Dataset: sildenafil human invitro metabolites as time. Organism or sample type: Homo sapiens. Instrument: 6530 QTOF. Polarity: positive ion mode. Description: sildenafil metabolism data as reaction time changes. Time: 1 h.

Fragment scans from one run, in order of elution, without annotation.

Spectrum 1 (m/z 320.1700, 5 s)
103.974(75) 110.954(246) 110.979(143) 113.000(162) 121.842(93) 122.965(103) 130.994(77) 134.875(266) 144.907(414) 148.916(300) 156.889(250) 156.939(75) 164.922(239) 180.971(325) 188.923(268) 190.111(88) 215.855(471) 218.901(308) 220.919(999) 261.878(75) 265.776(78) 293.871(74) 313.825(74)

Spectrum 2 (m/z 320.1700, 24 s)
100.990(189) 122.946(213) 123.047(575) 123.124(292) 123.973(242) 131.986(547) 152.896(342) 156.158(142) 159.897(555) 160.900(284) 166.095(190) 172.879(119) 175.972(213) 184.907(403) 184.961(119) 188.905(661) 198.925(660) 198.958(166) 202.904(999) 208.844(315) 214.856(950) 227.177(118) 235.158(120)

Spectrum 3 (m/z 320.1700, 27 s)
100.047(419) 110.986(93) 116.916(443) 116.963(62) 125.063(208) 132.914(558) 132.995(108) 133.060(278) 133.096(69) 135.019(148) 136.914(176) 170.009(64) 186.046(423) 196.963(491) 202.910(999) 203.186(63) 214.860(186) 223.764(52) 224.172(118) 234.833(73) 262.982(52) 265.121(82) 276.850(147) 285.787(220) 299.848(83) 315.918(62)

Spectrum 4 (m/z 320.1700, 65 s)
100.991(310) 103.958(161) 124.069(999) 128.868(233) 130.868(275) 136.925(68) 147.898(481) 150.081(42) 157.879(133) 166.024(50) 178.004(44) 184.229(58) 202.912(489) 214.872(134) 214.922(50) 232.876(55) 262.882(242) 267.044(59) 274.885(132) 276.824(50) 283.783(42) 300.056(59)

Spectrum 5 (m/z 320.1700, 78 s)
100.048(162) 112.034(58) 114.091(67) 120.956(430) 121.003(96) 121.150(48) 125.054(221) 125.908(48) 140.886(51) 147.112(378) 147.152(69) 152.895(283) 153.052(309) 155.018(132) 161.917(999) 161.950(198) 162.065(67) 165.883(266) 181.942(146) 182.932(155) 202.910(389) 204.146(52) 220.785(58) 220.908(152) 243.832(48) 309.378(48) 312.762(48) 317.312(77)

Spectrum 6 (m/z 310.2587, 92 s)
100.074(152) 102.070(95) 110.093(619) 111.053(126) 112.073(363) 112.110(167) 113.100(182) 114.933(170) 122.059(520) 122.109(42) 123.090(220) 124.075(451) 124.916(162) 129.107(33) 129.132(95) 136.086(64) 137.066(226) 137.879(49) 139.087(999) 140.907(101) 145.061(120) 153.103(491) 153.172(45) 157.147(31) 158.050(155) 165.124(89) 188.896(79) 188.925(39) 214.855(99) 220.930(120) 238.118(79) 238.161(37) 248.887(105) 254.876(32) 281.853(139)

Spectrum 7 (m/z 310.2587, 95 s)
107.115(54) 110.056(562) 110.089(436) 111.094(62) 112.081(64) 112.114(80) 112.898(184) 118.921(196) 120.889(44) 121.075(48) 121.093(48) 122.061(719) 123.055(335) 125.888(80) 129.098(248) 136.074(459) 136.946(78) 139.085(999) 141.099(66) 143.939(39) 144.929(117) 145.062(222) 160.955(107) 168.116(43) 168.148(53) 187.019(88) 202.083(77) 230.024(37) 248.789(33) 278.181(45)

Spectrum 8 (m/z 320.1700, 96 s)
106.098(44) 109.068(161) 109.112(45) 112.916(535) 116.918(63) 122.065(44) 123.059(394) 128.078(95) 132.870(53) 132.889(44) 137.104(200) 137.893(64) 145.032(156) 146.913(379) 146.947(82) 155.944(74) 156.071(577) 156.121(201) 156.953(52) 157.875(349) 164.825(156) 173.931(219) 174.916(77) 185.214(48) 188.900(317) 192.068(257) 193.108(167) 197.093(138) 202.910(999) 204.003(37) 216.854(76) 217.169(45)

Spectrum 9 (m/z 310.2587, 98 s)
100.931(114) 105.071(254) 108.098(47) 110.068(542) 110.090(543) 112.110(999) 112.896(215) 113.047(65) 113.111(145) 115.094(130) 115.859(110) 121.995(38) 122.058(345) 122.907(38) 123.062(225) 124.078(59) 124.117(35) 127.099(49) 128.873(122) 129.100(290) 129.130(88) 130.061(73) 136.075(76) 138.092(79) 139.086(846) 140.081(44) 141.101(72) 145.995(82) 150.007(95) 151.968(42) 156.871(196) 165.112(53) 167.106(59) 167.894(80) 171.999(208) 202.906(311)

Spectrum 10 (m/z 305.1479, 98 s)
100.969(171) 101.970(284) 103.981(114) 110.069(322) 111.093(263) 113.984(285) 114.878(135) 114.980(288) 125.980(307) 127.982(431) 128.995(895) 131.006(294) 132.011(176) 132.999(139) 140.998(137) 143.013(743) 144.015(235) 145.015(710) 146.009(266) 149.984(95) 150.911(96) 151.995(296) 154.016(571) 155.009(312) 156.024(112) 157.029(999) 159.020(254) 161.873(259) 170.023(192) 171.046(145) 172.856(202) 181.024(414) 183.039(664) 185.043(325) 188.909(129) 201.065(102)

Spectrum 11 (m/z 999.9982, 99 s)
170.128(189) 236.872(38) 253.854(38) 288.236(38) 289.081(349) 296.960(53) 301.973(53) 319.786(38) 343.054(53) 346.391(46) 392.221(45) 403.859(46) 408.203(242) 415.839(46) 482.663(61) 488.921(38) 652.552(53) 675.757(38) 716.763(46) 750.264(53) 833.505(39) 857.705(38) 875.551(38) 938.696(38) 954.350(83) 990.322(999) 990.700(40) 991.169(39)

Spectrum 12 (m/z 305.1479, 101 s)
100.963(239) 101.984(626) 106.035(185) 110.097(286) 112.088(146) 115.986(389) 118.918(242) 118.982(204) 119.047(122) 125.974(293) 126.982(498) 127.965(147) 128.997(999) 130.983(260) 136.926(487) 139.998(316) 140.990(732) 143.011(759) 145.009(551) 147.018(595) 151.997(404) 152.144(469) 152.902(258) 155.015(423) 156.014(159) 157.024(817) 157.060(266) 169.004(489) 176.899(312) 181.022(116) 183.035(174) 185.041(631) 186.043(303) 216.857(183) 226.018(200) 233.183(142)

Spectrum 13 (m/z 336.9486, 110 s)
105.104(652) 215.241(999) 231.851(733) 255.212(595) 270.101(685) 275.018(828) 312.068(628) 331.740(649) 331.805(613)

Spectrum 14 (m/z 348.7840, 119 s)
107.132(49) 137.113(39) 151.031(36) 179.826(46) 180.905(146) 181.112(44) 189.983(36) 191.970(44) 212.850(999) 212.993(93) 214.851(125) 237.127(93) 264.308(46) 283.811(39) 290.319(40) 299.283(54) 304.156(44) 332.721(39) 345.402(40)

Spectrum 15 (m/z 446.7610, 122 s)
156.875(23) 174.896(105) 196.876(31) 212.850(999) 214.848(178)

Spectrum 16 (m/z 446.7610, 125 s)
174.893(110) 212.851(999) 214.850(333) 234.828(22)

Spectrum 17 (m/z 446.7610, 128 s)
174.894(104) 212.851(999) 214.853(233)

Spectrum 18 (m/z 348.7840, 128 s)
118.069(80) 141.885(71) 142.139(93) 185.873(107) 212.847(999) 215.238(108) 223.020(63) 240.197(72) 249.277(62) 251.270(62) 275.171(230) 275.218(106) 289.111(71) 290.144(80) 345.092(62)

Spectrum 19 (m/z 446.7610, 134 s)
174.894(117) 212.850(999) 213.858(22) 214.849(213)

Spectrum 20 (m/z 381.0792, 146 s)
110.073(999) 112.111(697) 125.069(189) 137.038(344) 137.091(74) 153.068(231) 175.079(270) 179.796(74) 194.961(108) 201.910(317) 209.871(101) 220.920(91) 256.285(66) 282.873(84) 296.946(100) 299.871(126) 300.942(69) 344.954(76) 360.174(74)

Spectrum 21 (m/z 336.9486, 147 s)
109.026(999) 114.051(210) 120.953(222) 127.038(358) 139.043(43) 142.949(235) 156.891(472) 163.101(50) 176.907(44) 177.799(43) 177.967(50) 200.915(276) 214.861(158) 238.875(87) 240.860(230) 248.106(129) 253.097(50) 265.019(57) 274.154(120) 288.119(50) 310.054(43)

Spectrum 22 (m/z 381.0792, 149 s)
101.105(75) 109.024(498) 112.111(999) 120.031(181) 136.927(190) 137.891(249) 171.182(50) 173.890(46) 192.185(94) 202.908(357) 234.054(137) 235.093(122) 236.966(191) 241.200(50) 272.827(46) 274.997(88) 282.206(46) 282.868(75) 343.287(50) 345.694(55) 348.996(58) 372.942(62)

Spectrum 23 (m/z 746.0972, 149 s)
108.044(132) 124.039(32) 136.061(323) 150.055(406) 176.997(37) 178.085(54) 196.093(22) 204.066(88) 205.067(22) 212.855(20) 222.074(61) 258.048(36) 276.061(73) 277.071(23) 302.043(999) 303.044(106) 312.049(45) 320.051(265) 320.930(28) 322.060(24) 330.057(46) 400.022(110) 401.018(26) 410.019(39) 428.028(26) 437.095(22) 438.092(23) 508.008(28) 554.723(35) 594.014(29)

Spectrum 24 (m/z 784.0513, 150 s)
134.983(217) 150.049(270) 160.076(192) 174.013(185) 178.081(261) 204.060(457) 212.848(163) 216.899(164) 222.080(336) 232.087(215) 250.088(204) 282.915(127) 312.047(366) 312.919(306) 314.016(220) 316.793(219) 320.054(129) 330.056(310) 330.774(147) 330.938(999) 331.059(176) 331.931(129) 332.929(148) 339.995(624) 340.999(173) 341.994(222) 350.006(859) 358.010(147) 368.017(280) 412.740(123) 437.976(283) 447.981(209) 465.984(153) 570.633(149) 631.973(182) 687.042(152)

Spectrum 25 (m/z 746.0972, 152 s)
108.043(87) 136.061(328) 150.054(247) 151.055(35) 176.996(25) 178.087(32) 204.065(49) 222.075(39) 276.061(54) 277.062(24) 302.042(999) 303.046(104) 312.053(24) 320.052(292) 330.059(38) 382.007(20) 400.018(71) 410.023(28) 428.037(32) 489.988(22) 508.010(23) 594.011(37)

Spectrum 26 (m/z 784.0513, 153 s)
136.064(110) 137.075(149) 150.051(317) 160.075(186) 178.084(580) 204.062(84) 214.071(99) 216.902(166) 222.075(172) 228.912(95) 232.956(152) 250.087(215) 261.131(84) 296.016(95) 302.040(263) 312.045(179) 312.929(173) 330.053(257) 330.938(999) 340.000(730) 340.995(72) 350.001(715) 351.005(172) 368.011(310) 375.033(65) 410.901(87) 437.975(300) 447.982(279) 448.982(63) 449.971(127) 453.167(69) 465.989(213) 527.951(92) 550.647(65) 631.971(182) 633.966(113)

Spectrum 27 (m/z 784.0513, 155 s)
122.060(97) 136.060(82) 150.056(251) 176.011(117) 178.087(430) 179.091(149) 204.065(355) 212.842(87) 214.951(81) 221.097(129) 222.076(278) 232.956(93) 250.096(82) 302.041(230) 312.048(279) 312.928(139) 320.046(84) 330.061(221) 330.940(999) 331.928(100) 339.997(571) 340.994(79) 348.158(106) 350.001(604) 351.011(139) 351.998(143) 358.001(115) 368.018(189) 410.911(100) 437.980(248) 447.977(345) 465.990(124) 570.625(82) 613.946(80) 631.961(173) 669.049(111)

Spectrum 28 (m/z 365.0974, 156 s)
100.972(30) 108.042(281) 108.109(28) 110.063(147) 110.111(35) 118.920(96) 119.035(96) 120.079(259) 120.949(48) 124.073(96) 132.072(35) 136.060(999) 136.145(42) 150.066(126) 152.906(112) 155.024(27) 177.067(142) 204.059(186) 214.850(41) 215.872(87) 216.166(39) 220.925(154) 222.920(293) 232.870(117) 253.172(53) 273.135(35) 275.293(26) 302.044(39) 336.973(27) 341.729(26) 354.266(31)

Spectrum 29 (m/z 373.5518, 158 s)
108.044(318) 119.031(124) 120.033(28) 122.985(22) 136.062(999) 136.929(29) 137.067(95) 165.061(25) 176.077(28) 198.886(39) 200.917(46) 204.065(65) 222.071(22) 302.042(27)

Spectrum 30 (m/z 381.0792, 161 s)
104.046(361) 108.041(140) 112.108(170) 115.084(254) 129.138(883) 129.924(66) 136.058(999) 150.053(472) 152.898(263) 158.063(116) 162.082(170) 182.962(137) 194.959(169) 200.909(79) 202.906(824) 203.077(789) 203.114(162) 203.243(63) 212.913(175) 214.062(341) 220.915(541) 220.990(64) 222.856(266) 225.179(70) 244.852(136) 252.251(70) 254.839(70) 256.822(67) 258.865(150) 263.730(155) 274.859(128) 282.877(359) 304.775(87) 350.660(66) 369.445(79) 376.010(63)

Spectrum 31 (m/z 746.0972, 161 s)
108.044(142) 136.062(364) 137.066(27) 150.054(316) 151.056(50) 176.992(34) 178.084(79) 204.064(125) 221.092(20) 222.078(37) 258.050(36) 276.060(66) 302.042(999) 303.045(174) 312.046(53) 320.051(359) 321.052(45) 330.056(36) 400.018(140) 401.022(25) 410.024(65) 428.031(25) 437.101(22) 507.999(27) 594.019(44)

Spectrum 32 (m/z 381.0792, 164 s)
108.048(215) 109.019(55) 112.109(374) 116.067(175) 122.083(156) 122.996(98) 123.085(47) 129.027(189) 130.110(107) 136.063(297) 152.909(55) 160.070(111) 162.899(70) 170.999(145) 184.905(94) 201.922(72) 202.902(501) 202.959(184) 204.921(172) 220.916(319) 222.846(115) 224.880(59) 226.918(43) 233.087(88) 235.078(246) 256.828(64) 262.880(102) 269.141(116) 278.871(47) 284.786(234) 293.026(999) 293.165(70) 293.229(169) 293.273(63) 300.871(110) 328.144(164)

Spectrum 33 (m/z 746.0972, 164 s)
108.044(114) 136.061(363) 137.060(36) 150.054(334) 151.059(34) 176.996(46) 178.085(51) 179.086(25) 204.062(57) 205.067(23) 222.076(36) 258.052(36) 276.066(78) 302.041(999) 303.044(122) 312.051(69) 320.052(302) 321.057(72) 330.056(26) 400.013(102) 410.029(42) 428.032(26) 489.994(24) 594.018(24)

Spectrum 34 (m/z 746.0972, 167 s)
108.044(172) 124.042(33) 136.061(388) 137.065(31) 150.055(242) 151.061(21) 176.997(51) 178.080(41) 204.065(90) 222.077(40) 276.066(64) 284.028(22) 294.075(22) 302.041(999) 303.044(96) 312.051(35) 320.053(278) 321.053(32) 330.062(22) 400.017(67) 410.022(79) 428.030(41) 507.994(26) 594.024(44)

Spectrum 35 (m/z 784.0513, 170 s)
136.056(78) 150.049(73) 160.076(82) 178.084(226) 179.086(101) 204.062(67) 205.068(79) 222.077(177) 228.908(78) 232.956(161) 288.920(68) 296.010(71) 302.038(141) 312.048(315) 320.047(155) 330.059(158) 330.939(999) 331.065(190) 339.992(631) 341.997(275) 350.002(722) 357.024(73) 358.003(100) 368.018(362) 369.008(107) 408.064(70) 419.948(74) 437.971(471) 438.977(122) 439.263(76) 447.975(197) 465.996(199) 527.948(85) 570.129(137) 613.957(134) 669.063(73)

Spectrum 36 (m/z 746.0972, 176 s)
108.045(106) 109.045(24) 136.061(378) 137.067(37) 150.055(414) 151.059(39) 176.994(26) 178.085(64) 204.063(136) 222.075(28) 258.049(37) 259.054(24) 276.062(59) 302.041(999) 303.046(147) 304.050(25) 312.048(54) 320.051(333) 321.058(33) 330.056(54) 400.020(111) 410.027(37) 428.032(39) 507.993(26) 575.997(26) 594.016(39)

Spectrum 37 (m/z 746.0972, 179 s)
108.043(134) 136.061(372) 150.055(231) 160.075(21) 176.994(35) 178.086(26) 204.066(62) 222.074(26) 276.063(55) 284.032(22) 302.042(999) 303.045(140) 312.045(51) 313.049(22) 320.053(252) 321.052(40) 400.019(102) 410.023(46) 428.036(50) 437.094(24) 489.990(32) 507.999(33) 576.013(20) 594.010(42)

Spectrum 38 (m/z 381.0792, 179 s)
108.049(768) 112.117(408) 119.068(168) 120.076(812) 121.054(173) 123.055(301) 129.138(487) 136.056(999) 136.128(79) 155.052(169) 159.068(120) 162.882(188) 166.068(178) 182.917(140) 194.962(400) 200.923(308) 202.914(523) 204.077(99) 215.864(228) 216.940(208) 220.915(642) 221.842(109) 226.847(241) 228.920(172) 228.986(80) 232.866(441) 232.944(74) 280.148(89) 282.872(229) 284.865(90) 288.997(154) 304.829(188) 304.875(70) 317.334(71) 322.862(402) 322.937(109)

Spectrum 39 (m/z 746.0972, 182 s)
108.044(144) 124.039(32) 136.062(357) 137.061(51) 150.054(420) 151.056(46) 176.995(77) 178.085(62) 204.062(97) 222.074(48) 258.054(34) 276.061(60) 284.036(20) 301.059(26) 302.042(999) 303.044(165) 304.049(30) 312.051(51) 320.052(277) 321.058(53) 400.014(105) 410.023(38) 428.041(60) 508.000(24) 594.020(53)

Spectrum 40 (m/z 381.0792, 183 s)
108.043(132) 112.112(366) 118.919(89) 123.048(124) 125.068(91) 132.040(35) 136.061(999) 136.942(40) 155.131(35) 165.110(40) 166.188(48) 171.079(641) 198.887(68) 198.931(395) 202.909(359) 204.241(35) 204.912(78) 204.931(80) 207.855(60) 214.864(177) 216.905(52) 217.024(170) 217.068(105) 220.922(255) 228.100(203) 236.841(284) 237.994(92) 246.931(105) 262.892(60) 266.867(85) 276.844(85) 277.877(76) 278.895(202) 280.880(288) 304.829(165) 330.781(39)
